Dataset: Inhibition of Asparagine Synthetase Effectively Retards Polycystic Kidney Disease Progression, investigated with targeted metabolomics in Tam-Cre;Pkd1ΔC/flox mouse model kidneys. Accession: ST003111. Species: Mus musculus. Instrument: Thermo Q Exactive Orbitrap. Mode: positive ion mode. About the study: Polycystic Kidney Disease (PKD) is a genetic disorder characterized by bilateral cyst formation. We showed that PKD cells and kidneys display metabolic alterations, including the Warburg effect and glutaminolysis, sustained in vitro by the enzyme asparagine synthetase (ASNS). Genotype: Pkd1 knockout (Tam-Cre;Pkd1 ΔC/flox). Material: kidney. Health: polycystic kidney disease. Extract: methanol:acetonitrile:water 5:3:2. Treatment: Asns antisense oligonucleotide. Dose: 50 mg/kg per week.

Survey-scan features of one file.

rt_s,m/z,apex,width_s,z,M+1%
53,206.102,7.8e4,2,-,-
53,423.008,7.5e4,2,-,-
53,198.037,7.5e4,2,-,-
53,159.076,7.5e4,3,-,-
53,426.063,6.9e4,1,-,-
53,165.055,1.5e6,1,1,10
53,242.982,1.4e6,4,1,7
53,130.050,9.3e5,2,1,5
53,267.134,6.8e5,2,1,11
53,208.064,3.5e5,2,-,-
53,136.076,3.3e5,2,-,-
53,218.113,3.2e5,1,-,-
53,201.087,2.5e5,1,-,-
53,285.102,2.3e5,1,-,-
53,229.118,2.0e5,2,-,-
53,264.054,1.8e5,2,-,-
53,233.113,1.8e5,1,-,-
53,147.044,1.7e5,1,-,-
53,269.088,1.7e5,3,-,-
53,224.059,1.4e5,2,-,-
53,291.951,1.4e5,4,-,-
53,247.129,1.3e5,2,-,-
53,158.045,1.1e5,2,-,-
53,213.123,1.1e5,2,-,-
53,186.022,1.1e5,1,-,-
53,174.124,1.0e5,2,-,-
53,308.515,9.7e4,1,-,-
53,353.134,9.1e4,1,-,-
53,272.020,9.0e4,2,-,-
53,233.150,8.9e4,1,-,-
53,297.144,8.5e4,2,-,-
53,261.145,8.0e4,2,-,-
53,167.074,7.4e4,2,-,-
53,174.076,7.2e4,2,-,-
53,190.071,6.0e5,2,1,8
53,212.053,3.5e5,2,-,-
53,181.061,1.3e5,2,-,-
53,172.060,1.3e5,4,-,-
53,176.092,1.2e5,3,-,-
53,255.232,1.1e5,72,-,-
